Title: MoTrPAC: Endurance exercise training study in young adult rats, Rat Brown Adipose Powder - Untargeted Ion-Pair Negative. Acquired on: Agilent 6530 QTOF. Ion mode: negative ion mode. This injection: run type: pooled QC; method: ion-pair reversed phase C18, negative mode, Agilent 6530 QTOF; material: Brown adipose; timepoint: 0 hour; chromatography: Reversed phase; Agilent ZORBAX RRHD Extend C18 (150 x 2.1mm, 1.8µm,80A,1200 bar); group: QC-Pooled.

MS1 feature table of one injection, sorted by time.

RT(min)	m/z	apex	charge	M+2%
5.52	397.104	4.5e3	-	-
5.53	214.989	2.1e3	-	-
5.55	544.146	2.5e3	-	-
5.57	560.177	2.4e3	-	-
5.57	363.922	2.2e3	-	-
5.58	502.974	3.5e3	-	-
5.60	349.047	2.3e3	-	-
5.60	232.976	2.2e3	-	-
5.60	558.162	2.1e3	-	-
5.62	118.926	4.1e3	-	-
5.62	367.917	2.6e3	1	-
5.63	447.925	2.0e3	-	-
5.65	249.979	5.4e3	-	-
5.65	481.956	4.3e3	1	58
5.65	448.113	3.9e3	-	-
5.65	189.957	2.9e3	-	-
5.65	105.020	2.8e3	-	-
5.65	299.007	2.8e3	-	-
5.65	429.949	2.2e3	-	-
5.65	557.991	2.1e3	-	-
5.67	302.066	9.8e3	1	-
5.67	343.028	8.7e3	-	-
5.67	141.017	7.3e3	-	-
5.67	533.186	7.2e3	1	-
5.67	589.105	5.5e3	-	-
5.67	554.985	5.1e3	1	-
5.67	521.046	5.1e3	1	-
5.67	397.033	4.9e3	-	-
5.67	132.924	4.5e3	-	-
5.67	464.034	4.3e3	-	-
5.67	359.012	3.7e3	-	-
5.67	436.938	3.7e3	1	-
5.67	380.030	3.6e3	-	-
5.67	99.926	3.3e3	-	-
5.67	374.991	3.3e3	-	-
5.67	347.947	3.1e3	-	-
5.67	124.008	3.0e3	-	-
5.67	425.029	2.8e3	-	-
5.67	437.047	2.8e3	-	-
5.67	481.030	2.6e3	-	-
5.67	117.929	2.4e3	-	-
5.67	639.014	2.4e3	-	-
5.67	434.994	2.4e3	-	-
5.67	615.002	2.4e3	-	-
5.67	514.969	2.2e3	-	-
5.67	762.061	2.1e3	-	-
5.67	636.986	2.1e3	-	-
5.67	546.033	2.1e3	-	-
5.67	563.032	2.1e3	-	-
5.67	591.099	2.0e3	-	-
5.68	366.015	5.9e3	1	19
5.68	475.010	5.5e3	-	-
5.68	607.107	5.0e3	1	-
5.68	312.095	3.7e3	-	-
5.68	597.031	3.2e3	-	-
5.68	349.013	2.6e3	-	-
5.68	280.989	2.2e3	-	-
5.68	596.971	2.0e3	-	-
5.70	259.007	8.1e3	-	-
5.70	422.933	3.9e3	-	-
5.70	263.994	2.8e3	-	-
5.72	173.003	9.5e3	-	-
5.72	553.140	4.8e3	-	-
5.72	276.066	4.4e3	-	-
5.72	251.975	4.1e3	-	-
5.72	536.079	3.4e3	-	-
5.72	375.991	2.5e3	-	-
5.73	217.003	7.7e3	1	-
5.73	508.109	2.3e3	-	-
5.73	93.047	2.1e3	-	-
5.77	234.977	6.7e3	-	-
5.77	365.920	5.7e3	-	-
5.77	119.036	3.8e3	-	-
5.77	236.973	3.1e3	-	-
5.77	100.934	2.9e3	-	-
5.78	115.922	2.9e3	-	-
5.78	211.960	2.1e3	-	-
5.80	308.099	3.0e3	-	-
5.80	453.087	2.9e3	-	-
5.80	471.106	2.1e3	-	-
5.82	362.292	2.2e3	-	-
5.82	554.149	2.1e3	-	-
5.83	448.114	6.4e3	1	-
5.83	327.047	3.4e3	-	-
5.83	282.052	3.0e3	-	-
5.83	185.013	2.7e3	-	-
5.83	403.044	2.4e3	-	-
5.83	137.899	2.2e3	-	-
5.85	272.045	1.0e4	-	-
5.85	134.895	8.5e3	-	-
5.85	302.057	5.6e3	-	-
5.85	332.075	4.8e3	-	-
5.85	510.066	4.7e3	-	-
5.85	328.035	4.6e3	-	-
5.85	316.034	4.5e3	-	-
5.85	483.031	3.8e3	-	-
5.85	136.893	3.1e3	-	-
5.85	591.178	3.0e3	-	-
5.85	340.937	2.8e3	-	-
5.87	298.024	9.2e3	-	-
5.87	163.025	3.2e3	-	-
5.87	124.008	3.1e3	-	-
5.90	582.068	5.4e3	1	-
5.90	618.163	3.2e3	-	-
5.92	285.023	5.9e3	-	-
5.92	198.918	4.3e3	-	-
5.92	639.767	4.1e3	-	-
5.92	541.790	3.4e3	-	-
5.92	680.046	3.3e3	-	-
5.92	319.827	3.3e3	-	-
5.92	443.815	2.2e3	-	-
5.92	546.793	2.2e3	-	-
5.93	510.860	5.9e3	-	-
5.93	586.855	4.4e3	-	-
5.95	488.878	1.0e4	-	-
5.95	728.795	8.9e3	-	-
5.95	446.820	7.3e3	-	-
5.95	762.733	6.9e3	-	-
5.95	544.797	5.6e3	-	-
5.95	860.710	4.7e3	-	-
5.95	642.774	3.9e3	-	-
5.95	448.815	3.6e3	-	-
5.95	1017.969	3.2e3	-	-
5.95	764.730	2.8e3	-	-
5.95	330.873	2.4e3	-	-
5.95	320.827	2.4e3	-	-
5.95	316.828	2.3e3	-	-
5.95	940.715	2.2e3	-	-
5.97	428.849	8.3e3	-	-
5.97	646.784	8.0e3	-	-
5.97	434.865	7.3e3	-	-
5.97	750.777	5.6e3	-	-
5.97	664.756	5.2e3	-	-
5.97	322.826	4.5e3	-	-
5.97	980.668	4.2e3	-	-
5.97	882.691	4.1e3	-	-
5.97	848.753	4.1e3	-	-
5.97	962.696	3.9e3	-	-
5.97	336.888	3.2e3	-	-
5.97	956.679	2.9e3	-	-
5.97	548.808	2.8e3	-	-
5.97	946.732	2.6e3	-	-
5.97	974.652	2.6e3	-	-
5.97	417.804	2.5e3	-	-
5.97	324.828	2.2e3	-	-
6.00	314.055	5.5e3	-	-
6.00	864.720	5.5e3	-	-
6.00	388.066	5.1e3	-	-
6.00	272.089	3.2e3	-	-
6.00	611.145	3.1e3	-	-
6.02	290.088	3.7e3	-	-
6.02	379.994	3.2e3	-	-
6.03	196.895	3.7e3	-	-
6.03	477.971	3.4e3	-	-
6.03	766.742	2.5e3	-	-
6.03	138.892	2.2e3	-	-
6.05	132.901	8.6e3	-	-
6.05	652.800	4.4e3	-	-
6.05	99.926	4.2e3	-	-
6.05	554.824	2.2e3	-	-
6.07	456.011	7.6e3	1	76
6.07	401.946	7.1e3	1	-
6.08	137.892	5.7e3	-	-
6.08	957.970	4.1e3	-	-
6.10	511.128	2.4e3	-	-
6.12	399.949	1.0e4	1	-
6.12	212.023	4.7e3	-	-
6.12	553.139	3.3e3	-	-
6.12	393.065	2.8e3	-	-
6.12	403.944	2.6e3	1	-
6.15	70.947	9.0e3	-	-
6.18	155.866	2.7e3	-	-
6.18	270.797	2.3e3	-	-
6.20	72.944	6.1e3	-	-
6.20	153.869	4.2e3	-	-
6.23	476.959	3.7e3	-	-
6.23	436.943	2.8e3	-	-
6.23	438.942	2.2e3	1	-
6.27	96.970	6.2e3	-	-
6.27	525.071	5.2e3	-	-
6.27	779.082	3.3e3	1	-
6.27	542.037	2.1e3	1	-
6.28	356.999	5.9e3	-	-
6.28	378.981	5.4e3	1	-
6.28	654.977	2.7e3	-	-
6.30	639.011	6.9e3	1	-
6.30	217.003	5.0e3	-	-
6.30	921.022	3.7e3	1	-
6.30	316.981	3.6e3	-	-
6.30	387.110	3.6e3	1	-
6.30	823.045	3.3e3	1	-
6.30	660.993	3.1e3	-	-
6.30	1083.075	3.0e3	1	17
6.30	59.015	2.7e3	-	-
6.30	299.007	2.0e3	-	-
6.32	341.025	6.2e3	-	-
6.32	434.014	6.0e3	1	-
6.32	305.012	4.8e3	1	-
6.32	79.958	2.7e3	-	-
6.32	251.928	2.4e3	-	-
